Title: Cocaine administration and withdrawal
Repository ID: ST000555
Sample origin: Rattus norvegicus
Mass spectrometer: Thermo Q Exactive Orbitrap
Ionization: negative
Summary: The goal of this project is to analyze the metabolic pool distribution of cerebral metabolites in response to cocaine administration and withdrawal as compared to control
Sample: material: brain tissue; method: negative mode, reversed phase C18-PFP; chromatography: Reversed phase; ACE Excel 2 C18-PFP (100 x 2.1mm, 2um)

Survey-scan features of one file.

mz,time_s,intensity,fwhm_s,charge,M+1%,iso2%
549.2,144,5.3e3,2,-,-,-
370.2,145,2.1e4,2,1,31,-
463.3,145,1.8e4,2,1,30,14
729.1,145,1.6e4,3,-,-,-
862.6,145,8.0e3,4,1,34,-
874.2,145,7.8e3,2,1,67,-
794.4,145,5.8e3,2,-,-,-
322.2,145,3.0e4,2,1,13,-
260.2,145,2.8e4,2,-,-,-
572.1,145,1.5e4,4,1,48,18
863.1,145,1.0e4,3,-,-,-
631.0,145,6.2e3,2,1,53,-
165.0,146,9.1e3,2,-,-,-
192.1,146,2.4e4,2,1,13,-
792.7,146,1.1e4,3,1,56,-
373.2,146,1.0e4,2,-,-,-
327.1,146,9.2e3,2,-,-,-
831.4,146,8.4e3,2,-,-,-
314.2,146,8.1e3,3,-,-,-
288.2,146,6.7e3,2,-,-,-
919.5,146,5.6e3,3,1,71,-
253.1,146,8.2e3,2,1,25,-
580.2,146,7.2e3,3,-,-,-
506.2,146,6.7e3,5,-,-,-
275.1,147,1.6e4,2,-,-,-
261.1,147,8.2e3,4,-,-,-
507.2,147,5.3e3,2,-,-,-
549.2,147,6.9e3,2,-,-,-
127.1,147,6.4e3,2,-,-,-
880.2,147,6.3e3,3,-,-,-
227.2,148,1.1e4,2,-,-,-
468.1,148,7.1e3,2,1,38,-
457.1,148,6.1e3,3,-,-,-
840.9,148,5.8e3,3,-,-,-
446.2,148,1.8e4,2,1,28,16
273.1,148,1.3e4,2,-,-,-
417.3,149,9.9e3,3,1,32,18
915.7,149,6.7e3,8,1,87,-
297.1,149,5.5e3,3,-,-,-
915.2,149,8.2e3,5,1,71,-
410.2,149,7.8e3,2,-,-,-
690.2,150,6.2e3,3,1,59,-
884.7,150,2.2e4,4,1,54,-
450.1,150,1.1e4,3,1,29,-
913.2,150,8.1e3,4,-,-,-
280.1,150,6.8e3,2,-,-,-
363.2,150,6.1e3,3,-,-,-
895.9,150,5.4e3,4,-,-,-
351.1,151,2.6e4,2,1,26,-
912.6,151,2.0e4,3,1,40,29
884.4,151,1.6e4,4,1,74,-
245.1,151,1.2e4,2,-,-,-
450.4,151,8.7e3,4,1,38,-
515.2,151,6.2e3,3,-,-,-
923.4,151,5.5e3,4,-,-,-
126.1,151,1.7e4,2,-,-,-
885.0,151,1.6e4,3,-,-,-
834.2,151,9.0e3,2,-,-,-
955.7,151,6.4e3,2,1,38,-
370.3,151,5.5e3,3,-,-,-
960.2,151,5.4e3,6,-,-,-
954.8,152,2.2e4,2,1,26,11
974.9,152,1.0e4,4,-,-,-
954.0,152,9.7e3,3,-,-,-
864.3,152,7.7e3,3,1,53,-
284.2,152,6.1e3,2,-,-,-
965.6,152,5.7e3,5,1,55,-
923.8,152,5.3e3,4,-,-,-
221.1,152,1.8e4,3,1,13,14
214.1,152,1.3e4,2,-,-,-
549.3,152,1.1e4,2,-,-,-
975.3,152,1.0e4,3,1,53,-
661.5,152,9.0e3,2,-,-,-
862.6,152,7.1e3,4,-,-,-
144.1,153,1.2e4,2,-,-,-
578.2,153,6.3e3,3,-,-,-
226.2,153,9.6e3,21,-,-,-
427.3,153,7.8e3,2,-,-,-
413.3,154,5.8e3,3,-,-,-
576.2,154,1.9e4,4,1,26,-
389.2,154,1.6e4,2,-,-,-
989.8,154,1.2e4,4,1,52,-
215.1,155,1.4e4,2,1,16,-
259.0,155,1.2e4,2,1,17,-
265.2,155,1.0e4,2,-,-,-
831.0,155,6.0e3,6,1,48,-
724.0,155,5.9e3,3,-,-,-
478.2,155,1.0e4,4,1,28,-
931.4,155,8.8e3,3,-,-,-
486.2,155,7.7e3,3,-,-,-
657.3,155,6.9e3,2,-,-,-
454.2,155,5.5e3,4,-,-,-
977.7,155,5.4e3,4,-,-,-
206.6,155,6.9e3,4,-,-,-
436.1,156,2.5e4,4,1,24,-
829.1,156,2.0e4,3,1,62,-
512.1,156,8.9e3,4,1,44,-
840.3,156,8.1e3,4,1,55,-
873.2,156,7.2e3,3,1,84,-
969.1,156,5.4e3,1,1,79,-
